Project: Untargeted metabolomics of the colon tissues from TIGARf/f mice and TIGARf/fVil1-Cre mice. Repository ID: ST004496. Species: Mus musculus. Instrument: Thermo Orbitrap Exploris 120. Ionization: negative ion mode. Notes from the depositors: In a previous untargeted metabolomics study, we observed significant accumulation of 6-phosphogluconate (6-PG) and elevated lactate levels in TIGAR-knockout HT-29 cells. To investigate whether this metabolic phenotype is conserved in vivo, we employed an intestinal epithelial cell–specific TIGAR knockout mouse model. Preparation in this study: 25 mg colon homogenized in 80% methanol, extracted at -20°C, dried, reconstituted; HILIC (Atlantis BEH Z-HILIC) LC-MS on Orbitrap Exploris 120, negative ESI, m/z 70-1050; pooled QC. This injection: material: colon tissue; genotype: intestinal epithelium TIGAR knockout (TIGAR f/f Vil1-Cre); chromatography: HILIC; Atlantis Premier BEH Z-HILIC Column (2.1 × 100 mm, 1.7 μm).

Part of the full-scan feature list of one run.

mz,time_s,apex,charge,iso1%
349.0759,119,1.4e6,1,15
168.9894,119,1.2e6,-,-
165.0768,119,1.1e6,1,8
676.3846,119,7.8e5,1,43
74.0247,119,4.7e5,-,-
128.0353,119,6.5e5,-,-
203.0231,119,4.8e5,-,-
352.0504,119,2.1e6,-,-
165.0770,119,1.0e6,-,-
122.9758,119,4.2e5,-,-
179.0561,119,3.7e5,-,-
85.0043,120,5.1e5,-,-
639.1397,120,4.7e5,1,29
201.0255,120,2.8e6,-,-
146.9660,120,1.2e6,-,-
217.0030,120,1.2e6,-,-
112.0517,121,1.9e6,-,-
88.0404,121,8.7e5,-,-
130.0510,121,4.8e5,1,8
201.0255,121,2.8e6,-,-
130.0510,122,5.7e5,-,-
83.0251,122,4.4e5,-,-
85.0043,122,4.9e5,-,-
117.0558,122,7.2e5,-,-
128.0354,123,5.9e5,-,-
151.0262,123,3.6e5,-,-
141.0170,123,2.0e6,-,-
173.0091,123,4.1e5,-,-
103.0401,124,2.7e6,-,-
112.0517,124,1.7e6,-,-
117.0558,124,7.1e5,-,-
89.0245,124,3.0e6,-,-
249.0075,124,4.1e5,1,9
142.9986,124,4.6e5,-,-
83.0251,125,4.4e5,-,-
190.0509,125,3.9e5,-,-
117.0558,125,7.6e5,-,-
168.9893,125,9.2e5,-,-
85.0043,125,3.9e5,-,-
306.0834,125,3.7e5,-,-
190.0509,125,5.3e5,-,-
88.0404,127,8.2e5,-,-
190.0510,127,6.1e5,1,14
128.0354,127,5.4e5,-,-
83.0251,127,4.3e5,-,-
173.0091,127,4.2e5,-,-
246.0748,127,1.4e6,-,-
249.0493,127,1.0e6,-,-
117.0558,127,9.9e5,1,7
213.0517,127,3.5e5,-,-
89.0244,127,3.4e6,-,-
89.0245,128,3.2e6,-,-
150.0422,128,4.6e5,-,-
351.1320,128,6.8e5,1,22
147.0452,128,3.2e6,1,10
74.0247,128,3.5e5,-,-
72.0091,128,3.8e5,-,-
85.0043,129,4.4e5,-,-
122.9758,129,3.8e5,-,-
146.9660,129,2.4e6,-,-
71.0139,129,5.3e5,-,-
160.0074,130,4.2e5,-,-
128.0354,130,5.3e5,-,-
134.0472,130,4.2e5,-,-
85.0043,130,3.9e5,-,-
70.0298,130,3.6e5,-,-
115.0401,131,3.6e5,1,8
73.0295,131,1.2e6,1,5
317.1483,131,4.2e5,-,-
71.0139,132,6.1e5,-,-
70.0298,132,4.9e5,-,-
173.0091,132,4.8e5,-,-
168.9894,132,9.2e5,-,-
99.0088,133,4.3e5,-,-
146.9660,133,2.0e6,-,-
73.0295,133,1.3e6,-,-
160.0076,133,8.1e5,-,-
173.0091,133,6.0e5,-,-
226.9964,134,3.7e5,-,-
244.9850,134,5.9e5,-,-
71.0139,134,1.0e6,-,-
122.9758,134,7.2e5,-,-
224.0235,134,3.6e5,-,-
153.0306,134,1.2e6,1,9
173.0091,134,8.0e5,-,-
85.0295,134,5.0e5,-,-
116.0176,134,3.5e5,-,-
160.0074,135,1.7e6,1,6
166.0179,135,1.5e6,1,6
70.0298,135,1.3e6,1,4
142.9986,135,1.2e6,-,-
272.0990,135,1.0e6,1,7
83.0251,135,6.1e5,-,-
190.0510,135,5.6e5,-,-
129.0194,135,5.5e5,1,6
231.1350,135,4.6e5,1,17
499.1837,135,4.6e5,-,-
267.0349,135,4.5e5,-,-
225.0075,135,3.8e5,-,-
351.1098,135,3.6e5,-,-
215.0649,135,1.6e6,1,7
98.0248,135,5.8e5,-,-
147.0299,135,4.0e5,-,-
201.0255,135,2.5e6,-,-
103.0401,135,2.2e6,-,-
343.1718,135,5.6e5,1,19
179.0561,135,4.9e5,-,-
296.1827,135,3.6e5,-,-
112.0517,135,1.8e6,-,-
88.0404,135,9.9e5,-,-
127.0401,135,9.0e5,-,-
223.0823,136,2.1e6,1,13
71.0139,136,1.9e6,-,-
85.0295,136,6.0e5,-,-
288.0766,136,4.6e5,1,19
365.1665,136,4.3e5,-,-
202.0788,136,1.4e6,-,-
168.9893,136,1.1e6,-,-
299.1379,136,6.6e5,1,16
203.0866,136,6.2e5,-,-
127.0401,137,9.4e5,1,11
145.0506,137,7.0e5,-,-
141.0170,137,1.8e6,-,-
293.2082,137,1.1e6,1,15
222.1347,137,1.1e6,1,12
274.0979,137,4.5e5,-,-
71.0139,137,2.2e6,-,-
203.0231,137,4.3e5,-,-
164.0646,137,4.2e5,-,-
119.0350,137,4.0e5,-,-
127.0401,138,1.3e6,1,8
145.0506,138,7.2e5,1,7
85.0295,138,7.5e5,-,-
132.0125,138,3.4e6,1,6
164.0717,138,2.1e6,-,-
275.0944,138,1.5e6,1,10
103.0401,138,1.4e6,-,-
101.0244,138,9.7e5,-,-
130.0907,138,7.1e5,-,-
134.0472,138,5.1e5,1,8
112.0517,138,1.8e6,-,-
128.0354,138,6.8e5,1,17
189.0576,138,6.2e5,1,8
377.1076,138,4.3e5,1,15
133.0506,139,5.8e5,-,-
366.2063,139,8.7e5,1,17
71.0139,139,1.4e6,-,-
285.0891,139,9.6e5,1,14
155.0462,139,5.7e5,1,8
296.0810,139,5.0e5,1,12
267.0349,139,3.6e5,-,-
189.0339,140,8.0e5,1,15
214.0155,140,7.6e5,-,-
190.0179,140,7.6e5,-,-
112.0404,140,7.5e5,-,-
74.0247,140,4.0e5,-,-
368.1314,140,1.6e6,1,13
298.1079,140,6.3e5,1,9
83.0251,140,5.8e5,-,-
85.0043,140,4.6e5,-,-
287.0142,140,2.2e6,1,9
142.9986,140,2.2e6,1,7
442.1385,140,1.7e6,1,17
173.0091,140,1.7e6,1,6
122.9758,140,5.4e5,-,-
306.0290,140,5.1e5,1,10
134.0472,140,4.5e5,-,-
353.1018,140,3.9e5,-,-
216.9901,140,2.3e6,1,5
131.0912,140,6.4e5,-,-
99.0088,140,6.2e5,-,-
217.0030,141,1.4e6,-,-
181.0506,141,4.3e5,1,12
190.0179,141,1.2e6,-,-
242.0783,141,1.9e6,1,13
242.0783,142,2.2e6,1,11
167.0213,142,8.7e5,-,-
274.9956,142,6.1e5,-,-
109.0408,142,4.9e5,-,-
88.0404,143,9.4e5,-,-
128.0354,143,5.9e5,-,-
83.0251,143,5.1e5,-,-
250.9955,143,8.4e5,1,7
168.0140,143,6.9e5,-,-
74.0247,143,3.5e5,-,-
89.0244,144,3.4e6,-,-
146.9660,145,2.1e6,-,-
175.0247,145,4.9e5,-,-
122.9758,145,4.3e5,-,-
111.0200,145,1.0e6,-,-
89.0244,145,3.4e6,-,-
83.0251,146,4.3e5,-,-
129.0193,146,3.9e5,-,-
191.0197,146,3.7e5,-,-
112.0517,146,1.7e6,-,-
100.9880,146,9.0e5,-,-
147.0299,146,5.0e5,-,-
127.9990,146,1.5e6,-,-
196.0285,146,1.0e6,1,6
283.1639,146,4.8e5,-,-
114.0309,146,4.5e5,-,-
155.0099,146,4.0e5,-,-
111.0200,147,1.2e6,1,6
71.0138,147,1.0e6,-,-
168.9896,147,8.1e5,-,-
127.9990,147,2.0e6,1,6
175.0248,147,1.4e6,1,8
100.9880,147,1.3e6,-,-
212.0904,147,1.0e6,-,-
129.0194,147,1.0e6,-,-
218.0306,147,5.6e5,1,13
87.0087,147,4.7e5,-,-
134.0472,147,4.4e5,-,-
89.0244,147,3.5e6,-,-
217.0353,147,8.6e5,1,10
242.0143,147,3.7e5,1,8
112.0517,147,1.7e6,-,-
204.0859,147,1.0e6,1,7
128.0354,147,6.1e5,-,-
114.0309,147,5.8e5,-,-
122.9758,147,5.7e5,-,-
97.0043,147,5.3e5,-,-
272.0990,147,4.6e5,1,8
74.0247,147,3.9e5,-,-
157.0367,148,2.5e6,1,5
71.0139,148,9.3e5,-,-
288.0602,148,3.8e5,-,-
383.1080,148,3.5e5,1,20
204.0859,148,1.1e6,1,6
99.0088,148,7.5e5,-,-
183.9863,149,3.9e5,-,-
225.0645,149,3.5e5,-,-
285.0854,149,4.2e5,1,17
71.0139,150,1.0e6,-,-
74.0248,150,3.9e5,-,-
128.0354,150,5.2e5,-,-
99.0088,150,1.4e6,1,6
337.0405,150,5.7e5,-,-
192.0230,150,3.8e5,-,-
213.9969,151,9.8e5,1,5
183.9863,151,7.3e5,-,-
281.0279,151,3.8e5,1,12
112.0517,151,1.6e6,-,-
83.0251,151,4.4e5,-,-
146.9660,151,1.3e6,-,-
134.0472,151,4.7e5,1,7
145.0506,151,4.3e5,-,-
99.0088,152,1.5e6,-,-
85.0295,152,2.9e6,1,5
420.0951,152,6.7e5,1,15
101.0244,153,6.3e5,1,5
296.0736,153,6.1e5,1,12
283.0783,153,3.9e5,-,-
201.0255,153,3.0e6,1,14
99.0088,153,1.5e6,-,-
294.9935,153,4.8e5,-,-
106.9808,153,4.5e5,-,-
256.0594,153,9.1e5,1,12
122.9758,153,4.8e5,-,-
147.0299,153,4.1e5,-,-
73.0295,153,4.0e5,-,-
79.9573,153,3.9e5,-,-
141.0170,154,2.5e6,-,-
233.0779,154,7.4e5,1,12
164.0717,154,5.0e5,-,-
119.0350,154,4.0e5,-,-
201.0255,154,3.1e6,-,-
189.0670,154,5.7e5,-,-
133.0507,154,4.5e5,-,-
133.0143,154,4.4e5,-,-
269.0546,154,4.1e5,-,-
151.9977,154,6.0e5,-,-
236.9799,154,1.3e6,-,-
145.0507,154,9.9e5,-,-
143.0462,154,8.4e5,-,-
285.0940,154,5.6e5,-,-
175.0877,154,4.8e5,1,14
258.0750,155,1.0e6,1,11
203.0231,155,4.9e5,-,-
151.9980,155,1.2e6,-,-
74.0248,155,4.0e5,-,-
173.9842,155,3.5e5,-,-
112.0517,156,2.0e6,-,-
236.9799,156,1.6e6,-,-
88.0404,156,1.6e6,1,5
154.0065,156,1.4e6,-,-
152.9993,156,7.0e5,1,14
364.0869,156,5.5e5,-,-
79.9573,156,2.8e6,-,-
80.9652,156,1.3e6,-,-
111.0200,156,4.9e5,-,-
326.9939,156,1.5e6,1,10
141.0170,157,2.1e6,-,-
153.0016,157,1.4e6,-,-
169.0407,157,3.7e5,-,-
168.9893,157,8.2e5,-,-
203.0231,157,4.8e5,-,-
457.0756,157,4.5e5,1,22
130.0874,157,3.4e6,-,-
128.0354,157,3.1e6,-,-
222.0983,157,3.0e6,1,12
201.0255,158,2.8e6,-,-
112.0517,158,2.0e6,-,-
151.0613,158,6.1e5,-,-
100.0404,159,3.8e5,-,-
371.1489,159,4.0e5,1,18
323.0354,159,3.7e5,-,-
191.0202,159,8.8e5,-,-
229.1445,159,8.8e5,1,18
154.0065,159,7.2e5,-,-
382.1521,160,3.8e5,1,24
220.0826,160,3.8e5,-,-
141.0170,160,2.0e6,-,-
230.0468,160,9.3e5,1,8
142.9986,160,5.9e5,-,-
119.0350,160,4.6e5,-,-
272.1252,160,4.1e5,-,-
380.1365,160,3.7e5,-,-
112.0517,160,1.8e6,-,-
85.0043,160,6.2e5,-,-
319.0768,160,5.5e5,1,13
151.0613,160,1.5e6,1,6
99.0087,160,4.1e5,-,-
130.0874,161,2.4e6,-,-
233.0214,161,7.9e5,1,6
142.9986,161,5.5e5,1,8
311.1156,161,4.7e5,-,-
100.0404,161,4.3e5,-,-
141.0170,161,1.5e6,-,-
260.0574,161,1.1e6,-,-
168.9894,161,7.6e5,-,-
99.0088,161,4.3e5,-,-
263.0944,161,1.2e6,1,11
248.0824,161,1.2e6,-,-
274.0569,161,6.7e5,-,-
318.1002,161,4.0e5,-,-
262.0980,161,3.7e5,-,-
88.0404,162,2.4e6,-,-
112.0517,162,1.8e6,-,-
129.0194,162,1.6e6,-,-
146.9660,162,1.7e6,-,-
128.0354,162,1.3e6,-,-
114.0243,162,6.1e5,-,-
114.0244,164,9.4e5,-,-
115.0207,164,3.6e6,-,-
291.0572,164,2.0e6,-,-
174.0020,164,9.5e5,-,-
307.0348,164,6.3e5,-,-
313.0518,164,4.4e5,-,-
80.9168,164,1.2e6,-,-
78.9189,164,9.0e5,-,-
130.0510,164,8.6e5,-,-
293.0335,164,8.1e5,-,-
217.0120,164,6.4e5,-,-
403.0704,164,4.9e5,-,-
203.0866,165,2.8e6,-,-
222.0120,165,4.4e5,-,-
437.2137,165,4.2e5,-,-
330.1171,166,1.2e6,-,-
188.0496,166,6.2e5,-,-
261.0466,166,5.9e5,-,-
103.0401,166,2.8e6,-,-
303.0810,166,1.7e6,-,-
201.0576,166,1.7e6,-,-
316.1210,166,7.6e5,-,-
200.0612,166,4.7e5,-,-
222.0157,166,4.5e5,-,-
277.0242,166,3.6e5,-,-
146.0823,166,7.8e5,-,-
169.0619,168,1.1e6,-,-
254.0395,168,6.2e5,-,-
195.0444,168,4.4e5,-,-
112.0517,168,1.7e6,-,-
141.0169,168,1.4e6,-,-
171.0275,168,1.0e6,-,-
171.0150,169,9.7e5,-,-
129.0193,169,8.0e5,-,-
173.0091,169,5.0e5,-,-
320.1159,169,6.2e5,1,16
83.0251,169,4.9e5,-,-
113.0721,169,7.4e5,-,-
179.0561,169,7.2e5,-,-
73.0295,169,5.8e5,-,-
103.0401,170,1.6e6,-,-
247.0460,170,8.5e5,-,-
124.9914,170,3.0e6,1,4
223.0394,170,3.8e5,-,-
112.0517,170,1.7e6,-,-
258.0750,170,7.1e5,1,10
128.0353,170,9.4e5,-,-
222.0983,171,2.1e6,1,8
130.0874,171,1.5e6,-,-
241.0466,171,1.1e6,1,14
179.0561,171,9.6e5,-,-
269.0504,171,6.1e5,-,-
410.1471,171,5.1e5,-,-
124.9914,171,3.5e6,-,-
101.0244,171,4.1e5,-,-
157.0619,172,3.7e6,1,6
184.0728,172,2.3e6,1,8
